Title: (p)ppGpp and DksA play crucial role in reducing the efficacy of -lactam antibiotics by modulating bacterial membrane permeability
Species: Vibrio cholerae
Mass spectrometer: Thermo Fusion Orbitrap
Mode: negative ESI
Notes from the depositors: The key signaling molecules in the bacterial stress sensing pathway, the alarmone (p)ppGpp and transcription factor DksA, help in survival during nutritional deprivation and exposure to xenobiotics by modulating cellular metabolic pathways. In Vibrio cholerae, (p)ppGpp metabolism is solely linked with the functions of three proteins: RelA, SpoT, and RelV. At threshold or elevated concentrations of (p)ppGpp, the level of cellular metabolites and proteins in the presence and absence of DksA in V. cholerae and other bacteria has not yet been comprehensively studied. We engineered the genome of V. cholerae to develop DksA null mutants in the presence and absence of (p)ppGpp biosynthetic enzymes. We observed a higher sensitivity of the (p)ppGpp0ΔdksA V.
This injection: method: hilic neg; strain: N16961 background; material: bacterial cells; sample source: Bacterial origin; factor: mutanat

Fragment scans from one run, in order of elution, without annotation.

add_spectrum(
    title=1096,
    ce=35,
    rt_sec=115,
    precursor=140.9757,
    peakList=[(59.014, 100), (70.946, 40), (133.187, 8)]
)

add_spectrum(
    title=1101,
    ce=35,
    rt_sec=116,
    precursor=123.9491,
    peakList=[(52.105, 85), (58.817, 83), (60.916, 100), (102.943, 83), (109.759, 94), (109.815, 94)]
)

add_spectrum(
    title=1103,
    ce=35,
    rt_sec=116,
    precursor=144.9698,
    peakList=[(55.972, 53), (72.943, 100), (103.909, 59)]
)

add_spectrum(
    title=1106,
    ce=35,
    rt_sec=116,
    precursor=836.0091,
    peakList=[(70.946, 89), (72.943, 25), (87.972, 71), (89.969, 30), (106.922, 19), (123.949, 30), (125.946, 38), (140.975, 100), (142.972, 56), (193.979, 43), (195.975, 37), (303.979, 21), (356.983, 35), (407.990, 37), (408.986, 29), (409.986, 24), (426.989, 34), (427.653, 30), (435.491, 35), (436.486, 17), (445.320, 36), (460.992, 36), (461.656, 21), (462.988, 47), (463.654, 24), (478.658, 20), (479.991, 22), (480.655, 38)]
)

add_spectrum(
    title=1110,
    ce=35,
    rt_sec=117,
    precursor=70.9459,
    peakList=[(60.326, 92), (60.836, 96), (63.266, 100), (68.033, 83)]
)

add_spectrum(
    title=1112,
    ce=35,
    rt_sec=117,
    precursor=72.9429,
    peakList=[(56.035, 100), (66.233, 100)]
)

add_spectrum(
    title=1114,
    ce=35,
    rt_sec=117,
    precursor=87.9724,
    peakList=[(53.928, 80), (55.820, 83), (62.196, 75), (65.251, 76), (73.649, 100), (78.812, 98), (83.649, 74)]
)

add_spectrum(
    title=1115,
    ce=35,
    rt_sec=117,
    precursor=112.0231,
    peakList=[(62.537, 31), (62.927, 29), (63.599, 29), (85.699, 29), (94.207, 27), (104.598, 26), (112.023, 100)]
)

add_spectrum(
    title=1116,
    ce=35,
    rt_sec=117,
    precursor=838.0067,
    peakList=[(70.946, 95), (72.943, 64), (87.972, 70), (89.969, 35), (123.949, 43), (125.946, 39), (140.975, 85), (142.973, 100), (144.970, 41), (193.979, 53), (195.976, 67), (197.973, 25), (248.979, 27), (301.983, 34), (355.985, 37), (356.983, 31), (407.988, 29), (408.987, 31), (409.986, 48), (427.654, 37), (436.488, 42), (445.321, 45), (445.987, 32), (462.988, 53), (464.986, 28), (481.321, 24), (481.988, 42), (498.323, 36)]
)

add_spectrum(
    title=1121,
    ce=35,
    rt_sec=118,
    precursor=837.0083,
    peakList=[(70.946, 87), (72.943, 61), (87.972, 84), (89.969, 59), (123.949, 48), (125.946, 35), (140.975, 100), (142.973, 84), (193.978, 37), (195.976, 47), (197.973, 25), (303.980, 35), (354.986, 28), (355.984, 44), (408.987, 38), (409.986, 44), (410.985, 33), (426.988, 25), (436.487, 32), (445.320, 29), (460.994, 30), (461.659, 26), (462.990, 38), (463.655, 35), (464.985, 29), (479.990, 28), (481.986, 26), (497.659, 25)]
)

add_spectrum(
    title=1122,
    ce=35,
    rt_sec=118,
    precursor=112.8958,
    peakList=[(59.073, 11), (64.041, 13), (68.995, 100), (69.896, 11), (78.083, 11)]
)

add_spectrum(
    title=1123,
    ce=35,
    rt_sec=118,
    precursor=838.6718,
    peakList=[(70.946, 73), (72.943, 58), (87.972, 100), (89.969, 55), (123.949, 41), (125.946, 49), (140.976, 82), (142.973, 99), (144.969, 29), (193.979, 39), (195.976, 60), (197.973, 32), (301.981, 27), (354.985, 24), (355.984, 22), (409.986, 53), (426.989, 27), (427.654, 25), (428.320, 23), (437.488, 25), (445.322, 45), (445.988, 46), (462.989, 41), (464.319, 32), (464.987, 35), (481.988, 34), (482.654, 35), (498.990, 45)]
)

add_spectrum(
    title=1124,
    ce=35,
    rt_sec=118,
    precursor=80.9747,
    peakList=[(50.660, 100), (51.777, 95), (55.733, 94), (58.446, 99), (66.185, 81), (71.770, 80), (76.167, 84), (76.244, 88)]
)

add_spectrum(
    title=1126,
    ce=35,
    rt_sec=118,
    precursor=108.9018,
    peakList=[(53.553, 20), (55.887, 18), (65.618, 21), (89.411, 22), (108.902, 100)]
)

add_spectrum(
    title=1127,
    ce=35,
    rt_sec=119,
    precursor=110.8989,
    peakList=[(67.030, 28), (78.054, 22), (99.947, 27), (110.899, 100)]
)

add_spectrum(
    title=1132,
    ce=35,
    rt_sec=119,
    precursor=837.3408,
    peakList=[(70.946, 100), (72.943, 44), (87.972, 73), (89.969, 41), (123.949, 44), (125.946, 53), (140.975, 88), (142.972, 84), (144.969, 24), (193.979, 29), (195.976, 52), (246.981, 20), (301.983, 37), (303.979, 18), (354.985, 31), (355.984, 44), (356.982, 43), (407.987, 27), (409.985, 48), (411.983, 21), (435.490, 19), (436.488, 27), (437.488, 20), (443.989, 24), (462.324, 24), (462.989, 44), (463.987, 19), (480.656, 29)]
)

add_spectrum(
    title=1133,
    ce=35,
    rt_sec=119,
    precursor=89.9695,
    peakList=[(53.605, 84), (63.277, 100), (66.915, 91), (73.864, 93), (78.370, 90), (78.373, 91)]
)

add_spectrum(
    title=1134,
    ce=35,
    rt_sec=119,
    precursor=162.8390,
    peakList=[(68.980, 14), (87.864, 15), (137.129, 15), (162.838, 100)]
)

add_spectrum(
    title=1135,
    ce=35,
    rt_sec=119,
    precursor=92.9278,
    peakList=[(55.990, 62), (56.941, 64), (65.014, 100), (78.973, 64), (90.995, 64), (92.928, 90)]
)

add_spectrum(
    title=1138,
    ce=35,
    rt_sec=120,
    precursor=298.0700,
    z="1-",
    peakList=[(55.944, 98), (58.904, 82), (110.001, 98), (152.861, 100), (263.229, 87)]
)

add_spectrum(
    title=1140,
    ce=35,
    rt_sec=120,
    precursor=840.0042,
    peakList=[(70.945, 82), (72.943, 69), (74.940, 31), (87.972, 87), (89.969, 63), (120.961, 27), (123.949, 36), (125.946, 54), (140.975, 97), (142.972, 100), (144.970, 39), (149.072, 35), (193.978, 42), (195.976, 52), (250.977, 30), (356.983, 63), (357.981, 33), (358.981, 34), (411.982, 52), (428.323, 34), (438.486, 36), (462.986, 49), (463.989, 29), (464.984, 63), (481.322, 30), (482.655, 57), (617.214, 32), (739.412, 32)]
)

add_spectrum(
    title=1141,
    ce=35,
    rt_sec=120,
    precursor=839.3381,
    peakList=[(70.946, 93), (72.943, 68), (87.972, 70), (89.969, 67), (125.946, 57), (140.975, 93), (142.973, 100), (144.969, 43), (193.978, 34), (195.976, 45), (197.973, 27), (248.980, 25), (356.981, 28), (357.981, 43), (409.986, 50), (426.988, 32), (436.487, 26), (438.485, 31), (446.651, 24), (447.318, 47), (447.987, 27), (462.990, 71), (463.655, 35), (464.987, 58), (481.322, 31), (481.988, 35), (482.653, 44), (499.656, 25)]
)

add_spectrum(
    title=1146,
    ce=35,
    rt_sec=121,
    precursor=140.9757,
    peakList=[(59.014, 100), (70.946, 53), (75.296, 10), (94.164, 10), (99.580, 11), (100.685, 10), (104.472, 11), (135.895, 8)]
)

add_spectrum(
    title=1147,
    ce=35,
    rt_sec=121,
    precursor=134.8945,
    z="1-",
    peakList=[(59.013, 2), (99.925, 38), (100.950, 2), (134.894, 100)]
)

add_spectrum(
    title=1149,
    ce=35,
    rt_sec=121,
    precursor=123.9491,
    peakList=[(52.224, 75), (58.163, 78), (62.782, 74), (88.478, 71), (89.500, 100), (95.825, 85), (98.830, 95), (105.877, 88), (121.689, 77)]
)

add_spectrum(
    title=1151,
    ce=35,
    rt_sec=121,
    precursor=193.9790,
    peakList=[(54.670, 6), (56.882, 5), (60.939, 5), (61.790, 5), (70.724, 5), (70.946, 100), (85.498, 5), (87.972, 21), (88.398, 5), (169.708, 6), (173.554, 11)]
)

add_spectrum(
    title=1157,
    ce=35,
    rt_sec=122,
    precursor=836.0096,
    peakList=[(70.946, 100), (72.943, 49), (87.972, 87), (89.969, 33), (106.922, 26), (123.949, 38), (125.946, 35), (140.975, 100), (142.973, 79), (193.979, 54), (195.976, 50), (301.982, 29), (302.980, 28), (354.985, 33), (356.982, 27), (407.989, 43), (409.988, 22), (411.984, 22), (427.652, 23), (435.488, 50), (444.655, 51), (460.992, 42), (461.989, 24), (462.323, 38), (462.989, 57), (479.990, 31), (480.657, 48), (481.323, 26)]
)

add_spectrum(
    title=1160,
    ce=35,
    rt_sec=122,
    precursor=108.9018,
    peakList=[(50.732, 15), (51.261, 16), (51.579, 18), (55.689, 17), (56.916, 18), (57.415, 17), (62.760, 20), (72.157, 20), (72.160, 17), (81.577, 21), (84.891, 18), (108.901, 100)]
)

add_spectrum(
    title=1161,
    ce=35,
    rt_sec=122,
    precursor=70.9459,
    peakList=[(51.060, 76), (53.908, 69), (55.391, 68), (55.624, 70), (67.756, 78), (70.946, 100)]
)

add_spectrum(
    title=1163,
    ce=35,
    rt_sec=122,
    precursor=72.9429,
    peakList=[(50.382, 90), (55.680, 100), (66.114, 92), (68.369, 86)]
)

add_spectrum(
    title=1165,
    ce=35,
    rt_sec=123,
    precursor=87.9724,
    peakList=[(60.903, 100), (70.066, 96), (70.641, 96)]
)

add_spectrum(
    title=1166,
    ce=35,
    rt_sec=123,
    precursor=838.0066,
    peakList=[(70.946, 93), (72.943, 67), (87.972, 86), (89.969, 66), (123.949, 57), (125.946, 56), (140.975, 100), (142.973, 99), (144.970, 43), (193.979, 41), (195.976, 66), (197.973, 25), (248.979, 29), (301.982, 37), (354.986, 25), (355.983, 24), (356.982, 35), (357.981, 33), (408.987, 29), (409.986, 60), (436.487, 25), (445.988, 23), (461.990, 29), (462.990, 33), (463.655, 26), (464.985, 31), (480.657, 40), (481.322, 37)]
)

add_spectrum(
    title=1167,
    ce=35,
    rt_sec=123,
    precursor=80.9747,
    peakList=[(55.123, 99), (63.747, 93), (66.574, 91), (67.191, 100)]
)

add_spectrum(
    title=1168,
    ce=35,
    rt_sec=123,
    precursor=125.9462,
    peakList=[(55.070, 82), (55.961, 69), (68.995, 100), (95.027, 70)]
)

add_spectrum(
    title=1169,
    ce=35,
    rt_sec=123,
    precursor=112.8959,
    peakList=[(50.667, 9), (54.831, 7), (56.162, 7), (61.623, 7), (67.246, 8), (67.960, 8), (68.995, 100), (76.456, 7), (89.883, 8), (95.732, 8)]
)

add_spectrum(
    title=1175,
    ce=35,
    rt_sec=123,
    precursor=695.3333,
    peakList=[(70.946, 58), (72.943, 43), (87.972, 60), (89.969, 31), (108.919, 13), (123.949, 38), (125.946, 32), (140.975, 94), (142.972, 100), (144.969, 33), (193.979, 49), (195.975, 60), (197.973, 28), (248.979, 22), (250.976, 14), (301.982, 20), (303.979, 14), (354.985, 18), (355.984, 17), (409.984, 16), (435.490, 13), (437.485, 17), (460.993, 19), (461.990, 14), (462.990, 29), (463.987, 18), (464.985, 22), (465.985, 16)]
)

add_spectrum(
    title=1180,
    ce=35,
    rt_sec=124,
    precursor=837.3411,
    peakList=[(70.946, 99), (72.943, 61), (87.972, 73), (89.969, 55), (123.949, 41), (125.946, 38), (140.976, 96), (142.973, 100), (144.969, 29), (193.979, 31), (195.976, 50), (301.982, 32), (303.979, 24), (354.985, 31), (355.983, 23), (356.982, 30), (407.988, 24), (408.988, 40), (409.985, 41), (427.654, 23), (434.491, 24), (445.322, 30), (445.987, 30), (462.989, 57), (463.655, 36), (480.655, 43), (481.322, 43), (498.990, 37)]
)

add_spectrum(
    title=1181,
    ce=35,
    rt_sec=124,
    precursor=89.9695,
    peakList=[(50.716, 82), (53.899, 86), (55.450, 93), (56.039, 96), (57.593, 88), (58.077, 84), (60.581, 84), (63.444, 88), (65.464, 100)]
)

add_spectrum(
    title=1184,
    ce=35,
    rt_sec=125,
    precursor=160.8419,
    peakList=[(71.013, 95), (80.905, 24), (99.008, 77), (106.987, 21), (160.842, 100)]
)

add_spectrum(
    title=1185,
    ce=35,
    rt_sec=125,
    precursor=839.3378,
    peakList=[(70.946, 81), (72.943, 73), (87.972, 72), (89.969, 54), (123.949, 33), (125.946, 49), (140.975, 86), (142.972, 100), (144.970, 22), (193.978, 25), (195.976, 66), (248.979, 29), (250.976, 24), (303.980, 28), (355.983, 21), (356.982, 44), (409.985, 29), (411.985, 26), (412.980, 20), (436.488, 20), (437.485, 18), (445.321, 20), (447.319, 21), (462.988, 24), (463.655, 42), (464.319, 19), (464.986, 29), (500.322, 18)]
)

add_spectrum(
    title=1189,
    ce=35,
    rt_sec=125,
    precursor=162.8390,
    peakList=[(52.988, 21), (55.962, 22), (81.103, 26), (162.838, 100)]
)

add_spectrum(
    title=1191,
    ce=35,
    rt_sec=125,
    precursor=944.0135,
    peakList=[(70.946, 100), (72.943, 46), (87.972, 53), (89.969, 32), (123.949, 27), (125.946, 24), (140.975, 34), (142.973, 31), (193.979, 13), (195.976, 15), (355.984, 16), (409.986, 16), (410.983, 9), (434.493, 9), (435.488, 21), (436.487, 18), (461.989, 10), (462.990, 28), (463.987, 13), (488.490, 9), (489.491, 13), (490.488, 14), (497.659, 15), (498.323, 14), (498.991, 29), (499.655, 19), (516.659, 9), (694.003, 12)]
)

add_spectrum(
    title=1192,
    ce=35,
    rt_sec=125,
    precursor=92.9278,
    peakList=[(50.982, 46), (51.413, 45), (69.673, 49), (92.927, 100)]
)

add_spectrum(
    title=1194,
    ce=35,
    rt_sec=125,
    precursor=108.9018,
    peakList=[(56.235, 18), (57.881, 21), (65.360, 19), (70.299, 20), (74.883, 21), (78.440, 18), (79.554, 20), (83.783, 18), (95.283, 21), (108.902, 100)]
)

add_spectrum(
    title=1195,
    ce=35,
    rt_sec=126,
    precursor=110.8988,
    peakList=[(58.904, 24), (65.921, 33), (65.932, 25), (110.898, 100)]
)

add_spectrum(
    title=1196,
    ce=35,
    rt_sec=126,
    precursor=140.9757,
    peakList=[(59.013, 90), (60.893, 19), (65.047, 21), (70.946, 100)]
)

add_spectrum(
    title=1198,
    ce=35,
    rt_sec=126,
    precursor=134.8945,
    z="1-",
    peakList=[(52.910, 3), (59.013, 4), (99.925, 47), (134.894, 100)]
)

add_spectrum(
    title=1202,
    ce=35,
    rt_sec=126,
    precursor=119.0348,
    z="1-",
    peakList=[(59.014, 100)]
)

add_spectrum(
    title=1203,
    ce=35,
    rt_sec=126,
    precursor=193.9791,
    peakList=[(60.885, 5), (66.950, 4), (70.946, 100), (87.972, 18), (93.884, 5), (100.957, 5), (105.891, 4), (145.063, 5)]
)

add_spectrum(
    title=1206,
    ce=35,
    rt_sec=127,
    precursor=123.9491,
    peakList=[(64.781, 95), (74.610, 94), (75.467, 80), (97.773, 95), (121.656, 100)]
)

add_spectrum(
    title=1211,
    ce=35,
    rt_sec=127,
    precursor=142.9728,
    peakList=[(70.946, 50), (72.943, 100), (82.988, 31)]
)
